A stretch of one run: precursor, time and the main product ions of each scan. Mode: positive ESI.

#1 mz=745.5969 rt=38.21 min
Top (over 50%):
745.6013
High (20 to 50%):
700.5933

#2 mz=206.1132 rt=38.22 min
Top (over 50%):
87.0418, 158.0565, 78.0476, 120.0758, 91.0494
High (20 to 50%):
150.0258, 149.0249, 162.0594

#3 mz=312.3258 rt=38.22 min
Top (over 50%):
80.9475, 312.3295
High (20 to 50%):
73.0325, 73.0250
Mid (5 to 20%):
89.0620

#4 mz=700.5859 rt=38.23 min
Top (over 50%):
655.4423
High (20 to 50%):
700.5825, 119.0859, 654.4597, 537.4681
Mid (5 to 20%):
120.0893, 427.3145, 537.4982, 551.5133, 537.5176

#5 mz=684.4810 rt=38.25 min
Top (over 50%):
341.0201, 429.0846
High (20 to 50%):
429.1076, 355.0756, 281.0526, 267.0004, 221.0839, 324.9850
Mid (5 to 20%):
207.0255, 400.9933

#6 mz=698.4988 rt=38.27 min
Top (over 50%):
653.4373, 698.4951
High (20 to 50%):
119.0858
Mid (5 to 20%):
385.2916, 519.3695
Low (up to 5%):
117.0702

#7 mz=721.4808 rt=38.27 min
Top (over 50%):
721.4752
High (20 to 50%):
69.0451, 653.4280
Mid (5 to 20%):
653.4695, 119.0888
Low (up to 5%):
119.0742

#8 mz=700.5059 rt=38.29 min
Top (over 50%):
655.4461
High (20 to 50%):
119.0846, 537.4757, 386.3104, 665.4510
Mid (5 to 20%):
551.4736, 455.3284, 120.0885, 655.4844, 637.5910

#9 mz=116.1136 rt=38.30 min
Top (over 50%):
70.0653
High (20 to 50%):
57.9357, 74.9364
Mid (5 to 20%):
68.0555, 75.9240
Low (up to 5%):
58.0639

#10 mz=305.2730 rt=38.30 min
Top (over 50%):
92.0615, 91.0548, 213.2314, 213.2437, 305.2763, 58.0718

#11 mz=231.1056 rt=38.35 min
Top (over 50%):
203.1225, 172.0885, 91.0554
High (20 to 50%):
149.0865, 148.0939
Mid (5 to 20%):
149.0779, 148.0810, 101.0245

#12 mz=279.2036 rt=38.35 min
Top (over 50%):
149.0235, 201.0468
Mid (5 to 20%):
121.0283, 173.0516, 77.0406
Low (up to 5%):
171.0370, 93.0354, 128.0609, 65.0408, 152.0590

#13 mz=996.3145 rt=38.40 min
Top (over 50%):
371.1006, 996.3082
High (20 to 50%):
355.0667, 341.0072, 355.0835, 429.0903
Mid (5 to 20%):
445.1060, 844.3708, 341.0269, 266.9956

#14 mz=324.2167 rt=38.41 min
Top (over 50%):
279.0900
High (20 to 50%):
201.0509
Mid (5 to 20%):
201.0375, 173.0469

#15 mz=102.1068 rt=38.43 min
Top (over 50%):
58.0673
Mid (5 to 20%):
74.0956, 72.0825
Low (up to 5%):
57.8900, 59.0680

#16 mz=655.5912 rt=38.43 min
Top (over 50%):
399.3467, 637.5740, 637.5952
High (20 to 50%):
637.5542, 399.2988
Mid (5 to 20%):
283.2626, 282.2687, 100.0785

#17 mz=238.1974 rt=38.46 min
Top (over 50%):
222.0925, 92.0534
High (20 to 50%):
146.0614, 118.0646, 65.0425, 221.0830, 77.0370
Mid (5 to 20%):
59.0521

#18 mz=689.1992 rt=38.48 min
Top (over 50%):
689.2070, 343.0178, 342.0305, 431.0972
High (20 to 50%):
357.0733, 284.0499

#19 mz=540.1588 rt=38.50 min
Top (over 50%):
283.0385, 256.2597, 149.0593, 311.3050
High (20 to 50%):
285.0352, 284.3001, 282.0552
Mid (5 to 20%):
147.0680, 281.0464

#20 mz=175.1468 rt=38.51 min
Top (over 50%):
92.9025
High (20 to 50%):
57.9366, 157.0425
Mid (5 to 20%):
98.9573, 133.9356
Low (up to 5%):
57.9424

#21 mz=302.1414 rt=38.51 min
Top (over 50%):
284.2980
High (20 to 50%):
284.2760, 70.0651, 258.2846, 88.0858
Mid (5 to 20%):
106.0845, 70.0696

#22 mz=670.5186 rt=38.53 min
Top (over 50%):
653.4505
High (20 to 50%):
523.4808
Mid (5 to 20%):
119.0839, 425.3320, 397.2854, 174.0128
Low (up to 5%):
653.4289, 119.0895, 221.0822

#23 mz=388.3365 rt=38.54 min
Top (over 50%):
355.0714, 267.0036
High (20 to 50%):
73.0476, 250.9703, 266.9878
Mid (5 to 20%):
371.0772, 281.0513, 222.9394, 265.0185, 248.9779

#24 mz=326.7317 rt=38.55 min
Top (over 50%):
98.9850, 168.0609, 152.0547
High (20 to 50%):
153.0639, 215.0256, 80.9487
Mid (5 to 20%):
174.9971
Low (up to 5%):
153.0770

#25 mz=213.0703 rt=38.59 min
Top (over 50%):
196.0835, 197.0981
High (20 to 50%):
211.1006, 196.0957
Mid (5 to 20%):
210.0864, 169.0672, 184.0904, 130.0460, 195.0879, 168.0672

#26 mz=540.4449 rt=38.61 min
Top (over 50%):
311.2891
High (20 to 50%):
283.0423, 284.3035, 284.2854, 283.2687, 284.0656
Mid (5 to 20%):
419.0516, 285.0392, 256.2670, 345.0192

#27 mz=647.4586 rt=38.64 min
Top (over 50%):
441.2786, 291.1161
Mid (5 to 20%):
82.9470

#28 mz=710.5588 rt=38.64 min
Top (over 50%):
665.4457, 497.2671
High (20 to 50%):
665.4725, 609.3793, 647.4488, 552.3220, 219.1653, 297.2815
Mid (5 to 20%):
385.1391, 374.7411

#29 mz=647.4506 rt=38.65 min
Top (over 50%):
589.4524, 531.4271
High (20 to 50%):
254.8161

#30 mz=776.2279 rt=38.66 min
Top (over 50%):
355.0663, 371.1021
High (20 to 50%):
341.0158, 281.0528, 266.9980, 445.1226, 429.0801, 503.1164
Mid (5 to 20%):
429.1022, 207.0323

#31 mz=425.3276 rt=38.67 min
Top (over 50%):
365.1992

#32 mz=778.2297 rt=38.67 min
Top (over 50%):
266.9894, 445.1143, 371.1002
High (20 to 50%):
343.0142, 355.0605, 223.0660, 447.0906, 446.1153, 281.0404, 373.1087

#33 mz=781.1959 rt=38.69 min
Top (over 50%):
357.0655

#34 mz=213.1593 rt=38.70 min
Top (over 50%):
196.0860, 197.0934
High (20 to 50%):
211.0963, 168.0668
Mid (5 to 20%):
179.0538, 181.0536, 195.0856, 169.0794, 157.0680, 116.0568

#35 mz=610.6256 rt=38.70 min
Top (over 50%):
355.0675, 565.5589, 282.2804
High (20 to 50%):
310.3103, 281.0483, 384.9574
Mid (5 to 20%):
309.3127, 221.0802, 415.0351, 326.9680

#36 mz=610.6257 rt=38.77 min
Top (over 50%):
565.5666, 355.0687
High (20 to 50%):
310.3114, 282.2799, 281.0499, 309.3282
Mid (5 to 20%):
266.9983, 221.0811, 400.9817, 327.3372

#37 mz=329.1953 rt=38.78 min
Top (over 50%):
98.9854
High (20 to 50%):
80.9717
Low (up to 5%):
111.0106

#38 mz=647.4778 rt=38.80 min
Top (over 50%):
647.4761
Mid (5 to 20%):
629.5580, 347.1760, 419.2663

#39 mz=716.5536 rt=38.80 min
Top (over 50%):
716.5531
Mid (5 to 20%):
256.8217
Low (up to 5%):
187.1012, 133.0852

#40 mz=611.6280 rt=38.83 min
Top (over 50%):
566.5673
High (20 to 50%):
356.0634, 311.3150, 266.9984, 310.3138, 283.2795
Mid (5 to 20%):
401.9826, 355.0673, 357.0628, 327.3507

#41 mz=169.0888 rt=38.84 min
Top (over 50%):
115.0542
High (20 to 50%):
89.0381, 114.0494
Mid (5 to 20%):
167.0629, 95.0551, 77.0340, 67.0534, 140.0443
Low (up to 5%):
128.0429, 85.0775

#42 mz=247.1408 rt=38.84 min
Top (over 50%):
124.0878
Mid (5 to 20%):
148.0803, 83.0597, 165.1150, 189.1172
Low (up to 5%):
107.0604

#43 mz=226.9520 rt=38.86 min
Top (over 50%):
127.0602, 114.0895, 182.0644, 181.0779, 154.0674, 77.0404, 183.0874, 181.0650, 145.0748
High (20 to 50%):
107.0840

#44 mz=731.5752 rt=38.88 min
Top (over 50%):
731.5734
Low (up to 5%):
475.3386

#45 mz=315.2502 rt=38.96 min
Top (over 50%):
80.9481, 282.0537
High (20 to 50%):
82.9466, 163.1041
Mid (5 to 20%):
139.1131, 190.0975

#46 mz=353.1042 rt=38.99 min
Top (over 50%):
353.1077
High (20 to 50%):
230.1404

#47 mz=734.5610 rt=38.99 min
Top (over 50%):
734.5603
Mid (5 to 20%):
254.8249

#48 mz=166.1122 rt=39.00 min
Top (over 50%):
124.0863, 120.0783
High (20 to 50%):
81.0512, 123.0805, 77.0414, 166.1152, 67.0557, 80.9464, 151.0683, 91.0542

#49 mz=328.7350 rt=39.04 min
Top (over 50%):
98.9845
Mid (5 to 20%):
80.9719, 293.2136, 174.9861, 153.0596
Low (up to 5%):
176.9902

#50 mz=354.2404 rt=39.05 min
Top (over 50%):
91.0545, 59.0505
High (20 to 50%):
55.0605

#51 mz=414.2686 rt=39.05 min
Top (over 50%):
369.1184
High (20 to 50%):
271.1553, 369.1384
Mid (5 to 20%):
322.2643, 121.0723, 88.0759, 71.0888, 176.0648

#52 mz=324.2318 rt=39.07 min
Top (over 50%):
279.0936, 201.0470
Mid (5 to 20%):
57.0741, 80.9489, 279.0695
Low (up to 5%):
77.0383

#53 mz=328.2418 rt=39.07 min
Top (over 50%):
207.0335
High (20 to 50%):
153.0639, 89.0613, 252.0434, 98.9881, 215.0189, 229.0915
Mid (5 to 20%):
283.1729
Low (up to 5%):
69.0704

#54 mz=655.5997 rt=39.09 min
Top (over 50%):
637.5831
High (20 to 50%):
655.6028, 637.6236
Mid (5 to 20%):
594.5614, 399.3400
Low (up to 5%):
282.2761

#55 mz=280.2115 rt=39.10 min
Top (over 50%):
149.0225, 150.0261, 202.0526
High (20 to 50%):
201.0468, 121.0258
Mid (5 to 20%):
174.0596, 129.0664, 122.0309, 93.0347, 171.0422

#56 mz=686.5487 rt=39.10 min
Top (over 50%):
431.0772, 343.0205, 357.0824, 430.0874, 342.0204, 429.0695
High (20 to 50%):
413.2925, 431.1093, 207.0330, 269.0006

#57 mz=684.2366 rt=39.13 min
Top (over 50%):
429.0908, 341.0143
High (20 to 50%):
355.0702, 207.0333, 221.0868, 281.0502, 266.9997
Mid (5 to 20%):
147.0660, 400.9816, 401.0002

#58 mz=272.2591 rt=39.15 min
Top (over 50%):
254.2445
High (20 to 50%):
148.0867, 213.1111, 209.1605, 184.0884
Mid (5 to 20%):
107.0642, 230.1341, 100.0779, 96.0835, 98.0552

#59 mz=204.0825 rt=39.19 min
Top (over 50%):
188.1059
High (20 to 50%):
189.1152, 145.0688, 204.0841, 162.0874
Mid (5 to 20%):
158.1161, 116.9461, 146.0991, 144.0787, 59.9339

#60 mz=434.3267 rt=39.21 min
Top (over 50%):
149.0262, 388.3135, 434.3290
High (20 to 50%):
150.0300, 136.0870
Mid (5 to 20%):
71.0894

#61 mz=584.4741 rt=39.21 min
Top (over 50%):
567.3254, 499.3611, 177.1062, 371.2224, 133.0898
High (20 to 50%):
371.2047, 80.9515, 169.0786, 584.4788

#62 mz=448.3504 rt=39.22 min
Top (over 50%):
149.0226
High (20 to 50%):
150.0245
Mid (5 to 20%):
167.0321, 129.0192

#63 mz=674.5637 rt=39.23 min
Top (over 50%):
674.5633, 174.0091

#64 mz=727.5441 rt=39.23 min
Top (over 50%):
727.5425
Mid (5 to 20%):
119.0874
Low (up to 5%):
254.8192

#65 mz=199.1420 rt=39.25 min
Top (over 50%):
181.1104
High (20 to 50%):
181.1246
Mid (5 to 20%):
55.0564

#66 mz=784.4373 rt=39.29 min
Top (over 50%):
784.4372
High (20 to 50%):
548.6175, 374.7334, 430.7006, 550.5988, 668.5020, 198.8633
Mid (5 to 20%):
606.5691, 517.6753, 256.8272

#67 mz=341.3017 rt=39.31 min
Top (over 50%):
165.0716, 229.0323, 152.0617
High (20 to 50%):
91.0560, 247.0520, 265.0516
Mid (5 to 20%):
65.0375, 167.0825, 82.9477

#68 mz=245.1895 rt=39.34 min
Top (over 50%):
70.0657
High (20 to 50%):
187.0519
Mid (5 to 20%):
227.0966, 143.0784, 118.0647, 115.0374

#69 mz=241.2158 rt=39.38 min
Top (over 50%):
102.1299
High (20 to 50%):
196.0876, 147.0740
Mid (5 to 20%):
99.0437, 55.0585

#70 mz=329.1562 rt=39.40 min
Top (over 50%):
98.9849
Mid (5 to 20%):
174.9938, 329.1557, 80.9737, 138.9975
Low (up to 5%):
229.0991, 176.9870, 153.0648, 80.9435, 176.9995

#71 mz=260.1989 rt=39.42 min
Top (over 50%):
243.1049, 57.0731
High (20 to 50%):
143.0818, 105.0702

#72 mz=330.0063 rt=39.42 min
Top (over 50%):
312.3244, 98.9871
High (20 to 50%):
207.1113, 57.0775, 80.9509

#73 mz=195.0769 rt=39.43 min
Top (over 50%):
108.0555, 136.0476, 135.0449, 195.0799
High (20 to 50%):
153.1025, 70.0674, 136.0548
Mid (5 to 20%):
77.0352, 107.0485, 53.0451

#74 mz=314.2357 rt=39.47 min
Top (over 50%):
281.0502, 265.0242, 248.9909
High (20 to 50%):
80.9483, 281.0651, 255.1323, 272.1690, 255.1167, 215.1225
Mid (5 to 20%):
149.0211

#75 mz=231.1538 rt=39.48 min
Top (over 50%):
203.1132, 149.0896
High (20 to 50%):
189.1132, 195.0946, 149.0688, 186.0958, 148.0891
Mid (5 to 20%):
156.0986, 66.0415, 103.0533

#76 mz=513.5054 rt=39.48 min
Top (over 50%):
513.5009
Mid (5 to 20%):
283.2691, 283.2542, 281.8434, 254.8181, 257.2738, 228.2380
Low (up to 5%):
312.2996

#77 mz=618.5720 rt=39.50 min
Top (over 50%):
283.2609
High (20 to 50%):
618.5728, 255.2301
Mid (5 to 20%):
254.8249, 198.8599

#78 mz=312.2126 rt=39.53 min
Top (over 50%):
312.2089, 294.2319
High (20 to 50%):
73.0309
Mid (5 to 20%):
80.9540

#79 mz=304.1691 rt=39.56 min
Top (over 50%):
91.0548, 212.2352
Mid (5 to 20%):
58.0674, 65.0412, 113.0585
Low (up to 5%):
57.0751, 69.0370, 188.0347

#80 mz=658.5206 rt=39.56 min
Top (over 50%):
459.2725
Mid (5 to 20%):
198.8600, 254.8104, 495.4285, 196.8634, 89.0561, 57.0725

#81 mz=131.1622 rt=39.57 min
Top (over 50%):
78.0426, 57.9365, 51.0272, 77.0379
High (20 to 50%):
85.0475, 89.9078, 50.0180, 61.9287
Mid (5 to 20%):
57.0543, 52.0281

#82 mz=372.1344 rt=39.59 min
Top (over 50%):
267.9940
High (20 to 50%):
356.0740, 267.0012, 356.0586, 251.9655
Mid (5 to 20%):
179.9654, 111.0433, 73.0501, 268.0075, 251.9775

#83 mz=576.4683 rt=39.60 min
Top (over 50%):
531.4027
High (20 to 50%):
576.4648
Mid (5 to 20%):
531.4269, 123.0157, 342.7803, 104.9964, 97.1024
Low (up to 5%):
273.1934

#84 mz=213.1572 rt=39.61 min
Top (over 50%):
196.0866, 197.0934, 211.0976
Mid (5 to 20%):
169.0761, 195.0835, 168.0637, 167.0607, 179.0628, 143.0662, 132.0616

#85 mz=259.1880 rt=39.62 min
Top (over 50%):
111.0470, 227.0701
High (20 to 50%):
86.0978

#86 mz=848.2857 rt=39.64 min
Top (over 50%):
295.0963, 223.0763, 371.1056
High (20 to 50%):
221.0896, 207.0373
Mid (5 to 20%):
207.0288

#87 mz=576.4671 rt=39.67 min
Top (over 50%):
531.3962
High (20 to 50%):
345.2194, 105.0032
Mid (5 to 20%):
513.3881, 273.1933
Low (up to 5%):
104.9980

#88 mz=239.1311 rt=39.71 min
Top (over 50%):
102.1292, 222.0905
High (20 to 50%):
239.1329, 212.0711, 74.1014
Mid (5 to 20%):
130.0641, 92.0481, 133.0656, 72.0835, 80.9509

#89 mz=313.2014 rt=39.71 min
Top (over 50%):
313.2018
High (20 to 50%):
80.9471, 91.0558
Mid (5 to 20%):
80.9550, 184.9808, 149.0215, 186.0977, 71.0871, 57.0714
Low (up to 5%):
81.0703

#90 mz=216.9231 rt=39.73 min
Top (over 50%):
198.1094, 161.0587
High (20 to 50%):
86.0991, 80.9534, 69.0722

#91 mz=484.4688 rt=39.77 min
Top (over 50%):
256.2686, 228.2379
High (20 to 50%):
82.9468, 80.9522
Mid (5 to 20%):
255.2383

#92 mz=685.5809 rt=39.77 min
Top (over 50%):
341.0160, 342.0212, 430.0874
High (20 to 50%):
429.0792, 430.1043, 266.9995, 429.1000
Mid (5 to 20%):
148.0665, 254.8259, 401.9680

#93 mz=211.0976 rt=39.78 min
Top (over 50%):
211.0965
High (20 to 50%):
194.0697
Mid (5 to 20%):
168.0684, 183.0779, 167.0667, 195.0743, 184.0958, 140.0515, 184.0788, 182.0739

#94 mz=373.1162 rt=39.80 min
Top (over 50%):
268.9936, 266.9976, 357.0681
High (20 to 50%):
73.0515, 80.9517, 250.9781
Mid (5 to 20%):
133.0111, 198.9892, 268.9825, 252.9707

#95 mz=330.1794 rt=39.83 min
Top (over 50%):
312.3255, 148.0869, 124.0882
High (20 to 50%):
106.0902, 209.0705

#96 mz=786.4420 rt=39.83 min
Top (over 50%):
668.5173, 432.6930
High (20 to 50%):
550.6150, 376.7292
Mid (5 to 20%):
374.7309, 552.6219
Low (up to 5%):
80.9464

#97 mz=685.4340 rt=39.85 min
Top (over 50%):
342.0186, 430.0849, 341.0167
High (20 to 50%):
267.0050, 281.0501, 429.0759, 355.0723, 429.1064, 221.0873, 430.1166

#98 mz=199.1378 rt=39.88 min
Top (over 50%):
181.1148
High (20 to 50%):
80.9477, 153.0945
Mid (5 to 20%):
181.0707, 179.0652, 69.0692, 121.0180, 75.0264
Low (up to 5%):
69.0763

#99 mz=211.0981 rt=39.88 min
Top (over 50%):
211.0956
High (20 to 50%):
184.0829, 140.0533, 194.0699
Mid (5 to 20%):
167.0576, 183.0800, 177.0408, 143.0590, 169.0685, 65.0429

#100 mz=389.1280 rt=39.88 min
Top (over 50%):
268.0029, 356.0700, 251.9643
High (20 to 50%):
267.0044, 250.9682
Mid (5 to 20%):
282.0495, 266.9922, 73.0533, 267.9687, 265.0152

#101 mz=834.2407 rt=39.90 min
Top (over 50%):
834.2316
High (20 to 50%):
343.0133
Mid (5 to 20%):
341.0119, 198.8528, 355.0693, 283.0446

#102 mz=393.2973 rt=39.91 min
Top (over 50%):
393.2941
Mid (5 to 20%):
150.0239, 322.2464
Low (up to 5%):
149.0182

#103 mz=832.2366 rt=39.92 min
Top (over 50%):
355.0720, 221.0849
High (20 to 50%):
503.1191, 429.1078, 341.0082, 832.2372
Mid (5 to 20%):
267.0086, 415.0505, 266.9890

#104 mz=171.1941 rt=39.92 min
Top (over 50%):
100.1135, 55.0595
High (20 to 50%):
72.0468, 70.0686, 53.0435
Mid (5 to 20%):
94.0642, 83.0903
Low (up to 5%):
72.0852

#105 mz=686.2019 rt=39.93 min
Top (over 50%):
686.1953, 431.0830
High (20 to 50%):
429.0863, 341.0192, 342.0203, 343.0241, 357.0678, 343.0021
Mid (5 to 20%):
207.0358, 355.0700

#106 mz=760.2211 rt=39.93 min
Top (over 50%):
282.0556, 417.0278, 281.0526, 760.2230, 283.0536, 504.1117
High (20 to 50%):
341.0146, 147.0618, 355.0721, 417.0428

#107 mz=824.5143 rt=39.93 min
Top (over 50%):
824.5237
Mid (5 to 20%):
712.3801
Low (up to 5%):
196.8716

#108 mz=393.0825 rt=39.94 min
Top (over 50%):
393.0767, 151.0270, 149.0193
High (20 to 50%):
122.0346, 150.0302, 322.2640
Mid (5 to 20%):
164.9232

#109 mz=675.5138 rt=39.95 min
Top (over 50%):
675.5123
High (20 to 50%):
675.4459
Mid (5 to 20%):
675.4271, 675.5314, 675.5635, 675.5916, 675.3763

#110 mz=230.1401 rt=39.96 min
Top (over 50%):
230.1384
High (20 to 50%):
148.0872, 124.0876
Mid (5 to 20%):
107.0639, 149.0781, 149.0857, 189.1151, 172.0965, 70.0651, 66.0355

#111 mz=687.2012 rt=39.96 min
Top (over 50%):
687.2083
High (20 to 50%):
431.0780, 344.0280
Mid (5 to 20%):
432.0971, 430.0760, 223.0885, 355.0576, 358.0756, 343.0310, 147.0567

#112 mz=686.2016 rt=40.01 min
Top (over 50%):
686.2009
High (20 to 50%):
431.0849, 343.0101, 341.0173
Mid (5 to 20%):
429.0789, 477.0089, 342.0045, 357.0750, 356.0693, 343.0293

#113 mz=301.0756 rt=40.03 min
Top (over 50%):
301.0759, 155.8615, 184.9832
High (20 to 50%):
133.1030

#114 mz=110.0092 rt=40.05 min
Top (over 50%):
65.0372, 68.9805
High (20 to 50%):
94.0559, 67.0423, 65.0476, 108.0669, 92.0506, 80.0454, 66.0449
Mid (5 to 20%):
66.0329

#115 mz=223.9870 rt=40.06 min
Top (over 50%):
96.9387, 137.9647, 208.0352
High (20 to 50%):
138.9765, 108.9646, 141.9338, 192.0018, 207.0319, 67.9368, 112.9338

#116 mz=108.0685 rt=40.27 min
Top (over 50%):
80.0508, 93.0566
High (20 to 50%):
81.0553, 53.0407, 78.0323
Mid (5 to 20%):
79.0524, 54.0390, 92.0444, 65.0407, 55.9369

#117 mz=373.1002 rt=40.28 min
Top (over 50%):
269.0009
High (20 to 50%):
252.9689, 283.0484, 357.0793
Mid (5 to 20%):
73.0492, 250.9694, 251.9563, 281.0477, 267.9946, 75.0459

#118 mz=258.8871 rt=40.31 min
Top (over 50%):
171.8490, 143.8571, 189.8666, 127.8632
High (20 to 50%):
159.8535, 56.9430, 55.9368, 128.8715, 100.9316, 111.8718

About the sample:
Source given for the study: vinegar
Acquired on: Agilent 5977B,  TripleTOF5600
This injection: material: commercial vinegar
Project: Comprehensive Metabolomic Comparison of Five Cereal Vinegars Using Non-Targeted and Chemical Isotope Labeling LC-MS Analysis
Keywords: GC-MS, LC-MS
